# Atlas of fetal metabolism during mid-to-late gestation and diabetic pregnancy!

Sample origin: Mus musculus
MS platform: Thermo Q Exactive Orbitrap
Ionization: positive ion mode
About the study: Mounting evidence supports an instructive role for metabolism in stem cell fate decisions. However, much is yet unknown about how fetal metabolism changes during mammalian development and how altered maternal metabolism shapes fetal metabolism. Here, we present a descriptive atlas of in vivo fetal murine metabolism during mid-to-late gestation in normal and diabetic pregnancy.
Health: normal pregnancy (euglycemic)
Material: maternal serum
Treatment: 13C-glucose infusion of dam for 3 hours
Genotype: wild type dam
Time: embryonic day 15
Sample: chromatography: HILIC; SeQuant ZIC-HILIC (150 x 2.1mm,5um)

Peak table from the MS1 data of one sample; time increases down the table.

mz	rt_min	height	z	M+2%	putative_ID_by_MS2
532.3536	1.37	2.5e6	-	-
590.3591	1.37	1.7e6	-	-
504.3224	1.42	1.9e8	1	6
487.2954	1.42	5.3e6	1	7
973.5843	1.42	2.6e6	1	24
990.6109	1.42	2.3e6	1	-
904.5889	1.42	1.9e6	1	-
292.1914	1.42	1.2e6	-	-
363.2365	1.42	1.0e6	-	-
334.7287	1.42	9.4e5	-	-
504.0219	1.42	9.3e5	3	-
384.5807	1.42	7.1e5	-	-
654.3300	1.47	1.9e7	1	7
256.8497	1.47	3.2e6	3	-
351.2420	1.47	2.8e6	3	-
389.2526	1.47	2.4e6	3	-
441.7866	1.47	2.4e6	2	-
294.8601	1.47	2.1e6	-	-
764.5194	1.47	1.6e6	1	-
638.3352	1.47	1.6e6	1	-
434.7786	1.47	1.3e6	-	-
637.3018	1.47	1.3e6	1	-
672.3405	1.47	1.2e6	-	-
334.4779	1.47	1.2e6	2	-
72.7028	1.47	1.1e6	-	-
540.4247	1.47	8.4e5	-	-
290.1884	1.47	8.2e5	3	-
801.5503	1.47	7.4e5	-	-
445.9691	1.47	7.3e5	-	-
557.5030	1.47	6.9e5	-	-
350.2058	1.47	4.6e5	-	-
504.2729	1.47	4.4e5	-	-
806.5671	1.52	2.9e7	1	19	PC 38:6, C46H80NO8P [M+H]+
768.5667	1.52	2.4e7	1	15
834.5982	1.52	8.1e6	1	20	PC 40:6, C48H84NO8P [M+H]+
384.7709	1.52	5.0e6	2	-
918.5746	1.52	5.0e6	1	19
300.1979	1.52	3.6e6	2	-
391.2830	1.52	1.8e6	1	-
89.6179	1.52	1.5e6	-	-
526.3594	1.52	1.4e6	2	-
583.3758	1.52	1.3e6	2	-
85.3956	1.52	1.3e6	-	-
832.5826	1.52	9.1e5	1	-
619.6113	1.52	7.6e5	-	-
89.7293	1.52	7.4e5	-	-
84.2846	1.52	7.3e5	-	-
504.4520	1.52	7.1e5	-	-
85.5071	1.52	6.9e5	-	-
667.9481	1.52	6.5e5	-	-
916.5578	1.52	6.0e5	-	-
86.9512	1.52	4.7e5	-	-
325.3204	1.52	4.0e5	-	-
758.5672	1.56	1.4e7	1	27	PC 34:2, C42H80NO8P [M+H]+
782.5672	1.56	9.3e6	1	26
591.5804	1.56	6.5e6	1	-
810.5985	1.56	5.8e6	1	17	PC 38:4, C46H84NO8P [M+H]+
310.3093	1.56	4.9e6	1	-
786.5985	1.56	4.9e6	1	17
282.4006	1.56	4.3e6	1	-
766.5521	1.56	3.3e6	1	-
466.1743	1.56	2.9e6	1	-
593.5960	1.56	1.3e6	1	-
599.3886	1.56	1.2e6	1	-
756.5519	1.56	8.9e5	1	-
280.3089	1.56	8.7e5	-	-
72.0439	1.56	7.0e5	-	-
792.5519	1.56	6.8e5	-	-
451.1631	1.56	6.7e5	-	-
742.5511	1.56	6.4e5	1	-
585.3737	1.56	5.9e5	-	-
338.3406	1.56	5.7e5	-	-
83.0848	1.56	5.5e5	-	-
149.1322	1.56	4.1e5	-	-
282.2781	1.61	8.8e8	1	2
563.5494	1.61	5.2e8	1	8	C36H71N2O2+
561.5340	1.61	1.1e8	1	-
299.3047	1.61	4.7e7	1	2	C18H39N2O+
284.2937	1.61	2.0e7	1	2
263.2362	1.61	7.7e6	-	-	C18H31O+
563.1927	1.61	2.1e6	1	-
280.2128	1.61	1.7e6	-	-
245.2258	1.61	1.5e6	1	-
293.1901	1.61	1.4e6	2	-
280.2780	1.61	1.4e6	-	-
140.8855	1.61	1.1e6	-	-
564.7068	1.61	9.5e5	-	-
468.1897	1.61	9.2e5	-	-
295.2734	1.61	8.8e5	-	-
341.3153	1.61	6.7e5	-	-
347.2894	1.61	6.5e5	-	-
273.2894	1.61	6.2e5	-	-
438.3776	1.61	5.9e5	-	-
780.5526	1.61	5.7e5	-	-
212.2003	1.61	5.6e5	-	-
301.3201	1.61	5.1e5	-	-
71.0849	1.61	5.1e5	-	-
611.5335	1.61	4.9e5	-	-
279.1587	1.61	4.9e5	-	-
70.0651	1.61	4.8e5	-	-
84.3960	1.61	4.3e5	-	-
280.2629	1.65	2.4e8	1	2
537.5340	1.65	5.8e7	1	6	C34H69N2O2+
297.2891	1.65	2.9e7	1	-
298.2732	1.65	1.5e7	1	-
559.5184	1.65	1.0e7	1	-
282.3310	1.65	6.4e6	1	-
282.1518	1.65	4.9e6	1	-
265.2518	1.65	4.8e6	1	-
404.2178	1.65	4.4e6	1	62
387.1918	1.65	4.0e6	1	17
563.5034	1.65	3.2e6	1	-
563.6981	1.65	2.5e6	2	-
485.3570	1.65	1.7e6	-	-
70.5688	1.65	1.7e6	-	-
668.4623	1.65	1.1e6	-	-
563.8916	1.65	1.1e6	-	-
362.7579	1.65	1.0e6	2	-
563.6084	1.65	9.7e5	-	-
282.2479	1.65	9.4e5	-	-
416.2265	1.65	8.5e5	-	-
226.2160	1.65	6.8e5	-	-
589.5649	1.65	6.7e5	-	-
703.5729	1.65	6.5e5	-	-
317.2315	1.65	5.4e5	-	-
563.4642	1.65	5.3e5	-	-
303.2158	1.65	4.9e5	-	-
261.2205	1.65	4.5e5	-	-
561.1814	1.65	4.2e5	-	-
299.2573	1.65	4.2e5	-	-
404.2058	1.70	7.0e7	1	4	C22H30NO6+
256.2627	1.70	4.0e7	1	2	Palmitamide, C16H33NO [M+H]+
387.1792	1.70	2.0e7	1	3
278.2473	1.70	1.3e7	1	-
296.2575	1.70	1.2e7	1	-
243.1823	1.70	6.9e6	2	-
535.5186	1.70	6.7e6	1	-
282.2225	1.70	4.1e6	-	-
509.5025	1.70	4.0e6	1	-
228.2316	1.70	3.7e6	1	-
282.2321	1.70	2.4e6	-	-
563.5127	1.70	2.3e6	-	-
292.2261	1.70	2.3e6	1	-
403.1741	1.70	2.3e6	1	-
247.2413	1.70	1.3e6	-	-
282.3037	1.70	1.3e6	-	-
418.1851	1.70	9.5e5	-	-
184.1691	1.70	8.2e5	-	-
540.5523	1.70	7.3e5	-	-
280.2169	1.70	7.3e5	-	-
730.4183	1.70	7.1e5	-	-
323.3046	1.70	6.9e5	-	-
83.0850	1.70	6.5e5	-	-
669.4552	1.70	5.5e5	-	-
507.4878	1.70	5.2e5	-	-
121.0638	1.70	5.1e5	-	-
561.3948	1.70	4.4e5	-	-
141.1365	1.70	4.3e5	-	-
91.2856	1.70	4.2e5	-	-
316.2836	1.74	1.2e7	1	-	C18H38NO3+
314.2679	1.74	8.6e6	1	-
294.2418	1.74	6.9e6	1	-
419.1689	1.74	6.3e6	1	-	C22H27O8+
568.3380	1.74	6.0e6	1	-	LPC 22:6, C30H50NO7P [M+H]+
544.3383	1.74	4.7e6	1	-	LPC 20:4, C28H50NO7P [M+H]+
312.2522	1.74	4.3e6	1	-
436.1954	1.74	4.0e6	1	-
420.2005	1.74	3.4e6	1	-
310.2367	1.74	3.4e6	1	-
283.1167	1.74	2.9e6	1	-
401.1584	1.74	2.8e6	1	-
200.2005	1.74	2.1e6	-	-
481.4716	1.74	1.9e6	-	-
242.1744	1.74	1.9e6	-	-
316.2109	1.74	1.9e6	-	-
282.3240	1.74	1.8e6	-	-
264.2396	1.74	1.7e6	-	-
308.2212	1.74	1.3e6	-	-
270.2418	1.74	1.3e6	-	-
526.2911	1.74	1.3e6	-	-
272.1851	1.74	1.2e6	-	-
563.6780	1.74	7.6e5	-	-
326.2316	1.74	7.3e5	-	-
119.0483	1.74	6.5e5	-	-
291.2421	1.74	5.5e5	-	-
290.2105	1.74	5.2e5	-	-
280.2962	1.74	5.0e5	-	-
524.3698	1.79	1.7e7	1	6	LPC 18:0, C26H54NO7P [M+H]+
520.3384	1.79	8.5e6	1	-	LPC 18:2, C26H50NO7P [M+H]+
163.1325	1.79	3.7e6	-	-
328.2471	1.79	2.3e6	1	-
522.3556	1.79	2.2e6	1	-
282.2139	1.79	1.6e6	-	-
454.2917	1.79	1.4e6	1	-
307.2368	1.79	1.2e6	-	-
180.1589	1.79	1.2e6	-	-
282.3082	1.79	1.1e6	-	-
267.1219	1.79	1.1e6	-	-
282.2435	1.79	1.1e6	-	-
282.3395	1.79	1.0e6	-	-
248.1639	1.79	9.5e5	-	-
312.3249	1.79	5.5e5	-	-
400.3408	1.79	4.8e5	-	-
72.0441	1.79	4.7e5	-	-
280.1990	1.79	4.7e5	-	-
255.1583	1.79	4.7e5	-	-
496.3384	1.84	3.8e7	1	6	LPC 16:0, C24H50NO7P [M+H]+
258.2785	1.84	5.8e6	1	-
186.1485	1.84	3.3e6	-	-
511.5189	1.84	2.3e6	1	-
276.2318	1.84	1.7e6	1	-
282.3121	1.84	1.6e6	-	-
330.2628	1.84	1.3e6	-	-
469.1739	1.84	1.0e6	-	-
360.2005	1.84	9.7e5	-	-
198.1848	1.84	9.4e5	-	-
249.1955	1.84	7.5e5	-	-
563.6436	1.84	6.2e5	-	-
228.1588	1.84	6.1e5	-	-
432.2789	1.84	5.7e5	-	-
389.2529	1.84	5.6e5	-	-
200.1639	1.84	5.4e5	-	-
216.1953	1.84	5.4e5	-	-
494.3226	1.84	5.3e5	-	-
243.2061	1.84	4.8e5	-	-
241.1904	1.88	1.7e7	1	-
230.2473	1.88	1.4e7	1	-
172.1328	1.88	9.2e6	1	-	C9H18NO2+
363.2154	1.88	3.1e6	1	-
171.1488	1.88	2.5e6	-	-
282.1569	1.88	2.0e6	-	-
221.1642	1.88	1.8e6	-	-
347.2204	1.88	1.6e6	1	-
212.1641	1.88	1.6e6	-	-
210.1483	1.88	1.3e6	-	-
224.1640	1.88	1.0e6	-	-
388.2526	1.88	9.0e5	-	-
644.4862	1.88	8.9e5	-	-
482.3232	1.88	8.5e5	-	-
109.1012	1.88	8.0e5	-	-
182.1537	1.88	7.7e5	-	-
155.1062	1.88	7.5e5	-	-
628.4929	1.88	6.1e5	1	-
361.2002	1.88	5.4e5	-	-
226.1431	1.88	5.0e5	-	-
450.1745	1.88	4.8e5	-	-
264.2084	1.88	4.8e5	-	-
309.2254	1.88	4.7e5	-	-
240.1589	1.88	4.6e5	-	-
262.1643	1.88	4.1e5	-	-
229.1905	1.93	7.0e6	1	-
190.1435	1.93	5.3e6	1	48
135.1013	1.93	4.4e6	-	-
170.1536	1.93	3.2e6	-	-
188.1643	1.93	2.2e6	-	-
221.1693	1.93	2.0e6	2	-
434.1796	1.93	1.3e6	-	-
152.1278	1.93	1.1e6	-	-
207.1488	1.93	9.7e5	-	-
344.2268	1.93	9.3e5	-	-
345.2047	1.93	8.5e5	1	-
158.1172	1.93	7.8e5	-	-
292.2110	1.93	6.4e5	-	-
174.1485	1.97	9.2e6	1	-
302.1952	1.97	7.7e6	1	-
192.1681	1.97	6.3e6	-	-
192.1878	1.97	6.1e6	-	-
192.1316	1.97	5.6e6	-	-
192.1663	1.97	3.8e6	-	-
88.0753	1.97	3.1e6	-	-
192.1706	1.97	2.1e6	-	-
256.1745	1.97	2.1e6	-	-
215.1748	1.97	1.9e6	-	-
449.1430	1.97	5.8e5	-	-
198.1484	1.97	4.7e5	-	-
186.1121	1.97	4.0e5	-	-
192.1590	2.02	9.0e8	1	-	Triisopropanolamine, C9H21NO3 [M+H]+
201.1592	2.02	1.4e8	1	-
184.1329	2.02	1.0e7	1	-	C10H18NO2+
256.1301	2.02	5.6e6	-	-
160.1328	2.02	5.1e6	-	-	C8H18NO2+
223.1411	2.02	3.9e6	-	-
156.1380	2.02	2.1e6	-	-
277.0829	2.02	1.5e6	-	-
247.1659	2.02	1.2e6	-	-
142.1224	2.02	1.2e6	-	-
349.2360	2.02	1.2e6	-	-
202.1435	2.02	9.8e5	-	-
687.4478	2.02	9.5e5	1	-
218.1554	2.02	8.7e5	-	-
202.1561	2.02	8.2e5	-	-
138.1275	2.02	7.6e5	-	-
275.1418	2.02	7.1e5	-	-
380.2544	2.02	4.9e5	-	-
244.1536	2.02	4.6e5	-	-
200.1448	2.07	2.0e6	-	-
206.1383	2.07	6.8e5	-	-
192.2318	2.11	1.6e6	-	-
114.0914	2.11	1.5e6	-	-
395.3623	2.11	4.2e5	-	-
304.2599	2.16	1.3e6	1	-
282.2991	2.16	5.1e5	-	-
198.0521	2.21	1.1e7	1	1
181.0257	2.21	6.7e6	1	-
151.0962	2.21	2.7e6	1	-
168.1226	2.21	1.9e6	-	-
462.2965	2.21	1.6e6	1	-
282.4078	2.21	4.7e5	-	-
302.2446	2.21	4.2e5	-	-
173.1282	2.26	6.8e5	-	-
146.1172	2.31	8.5e5	-	-	C7H16NO2+
327.3360	2.31	5.8e5	-	-
208.1539	2.36	1.7e6	1	-
104.0708	2.36	8.1e5	-	-
251.1020	2.36	6.2e5	1	-
222.0521	2.36	4.8e5	-	-
118.0863	2.41	9.9e5	-	-	C5H12NO2+
192.1519	2.46	7.4e5	-	-
194.0806	2.46	4.5e5	-	-
202.1797	2.56	5.9e6	1	-
192.1907	2.56	5.1e5	-	-
282.3335	2.56	4.1e5	1	-
162.0580	2.56	4.0e5	-	-
123.0553	2.62	1.1e7	1	-	C6H6N2O [M+H]+
153.0656	2.72	6.4e6	1	-	C7H8N2O2 [M+H]+
188.1278	2.72	1.7e6	1	-
170.1172	2.72	1.2e6	-	-
158.0809	2.72	4.9e5	1	-
180.0651	2.72	4.0e5	-	-
148.0424	2.77	1.5e6	1	5	C5H10NO2S+
250.0929	2.77	1.3e6	1	-
104.0708	2.77	1.1e6	-	-
247.1071	2.77	9.7e5	1	5
309.3254	2.77	5.2e5	1	-
146.0268	2.87	2.6e6	1	5	C5H8NO2S+
148.1329	3.03	6.8e5	1	-
232.1538	3.03	5.0e5	1	-
281.2945	3.03	4.8e5	-	-
206.0808	3.18	1.8e6	1	-	Indolelactic acid, C11H11NO3 [M+H]+
134.0269	3.50	1.5e6	1	-
220.1174	3.50	1.2e6	1	-	pantothenic acid, C9H17NO5 [M+H]+
134.0598	3.50	7.7e5	1	-
239.1384	3.50	4.1e5	-	-
173.0918	3.56	5.7e5	1	-
176.0703	3.78	1.3e6	1	-
258.1693	3.78	5.5e5	1	-
132.0654	3.83	9.2e5	1	5	C5H10NO3+
218.1382	3.83	6.8e5	-	-
114.0663	3.89	1.5e7	1	-
166.0726	3.89	7.1e5	1	-
192.0685	3.94	4.5e5	1	-	C7H14NO3S+
158.1173	3.99	7.1e6	1	-
141.0656	3.99	1.2e6	1	-	C6H9N2O2+
166.0858	4.04	3.9e7	1	-	C9H12NO2+
120.0807	4.04	4.5e6	1	-	C8H10N+
208.1175	4.04	1.1e6	1	8	C8H18NO5+
377.1728	4.04	4.7e5	1	7
226.0816	4.04	4.0e5	1	-
88.0760	4.15	1.7e6	-	-
265.1386	4.15	7.7e5	1	-
137.0806	4.20	3.6e6	1	1
154.1070	4.20	1.1e6	1	-
104.0708	4.20	1.0e6	-	-
302.1238	4.25	1.1e6	1	-
88.0761	4.36	1.1e7	1	-
137.0455	4.36	7.2e6	1	-
268.1396	4.41	3.1e6	1	1
112.0507	4.41	1.1e6	1	-
228.0972	4.41	1.0e6	1	-
234.0764	4.41	6.0e5	1	-
132.0847	4.41	5.5e5	-	-
132.1017	4.47	5.2e7	1	-
144.1016	4.47	1.5e7	1	-
209.0915	4.47	1.1e6	1	-
217.0677	4.47	6.0e5	1	-
159.0274	4.52	7.8e5	1	-
198.0869	4.57	1.2e6	1	4	N-Acetylhistidine, C8H11N3O3 [M+H]+
76.0762	4.57	4.3e5	-	-
204.1225	4.62	4.3e7	1	2	C9H18NO4+
121.0719	4.62	1.2e7	1	-
86.0968	4.68	1.8e6	-	-
342.3104	4.73	6.6e5	1	-
132.1179	4.73	5.7e5	-	-
202.1182	4.73	5.1e5	1	-
132.0858	4.73	4.8e5	-	-
118.0808	4.73	4.4e5	-	-
118.0821	4.78	5.5e5	-	-
118.1196	4.83	9.3e5	1	-
118.0906	4.83	5.9e5	1	58
320.1805	4.83	4.5e5	1	19
132.1413	4.83	4.3e5	1	-
118.0704	4.83	4.1e5	1	-
118.0862	4.88	8.4e7	1	-
119.0895	4.88	4.8e6	1	1
248.1485	4.88	1.6e6	1	3	CAR 4:0;O, C11H21NO5 [M+H]+
211.0683	4.88	4.5e5	1	22
150.0580	4.93	1.7e7	1	5	Methionine, C5H11NO2S [M+H]+
118.1208	4.93	8.9e5	1	-
133.0315	4.98	1.3e6	-	-
151.0613	4.98	1.0e6	1	5
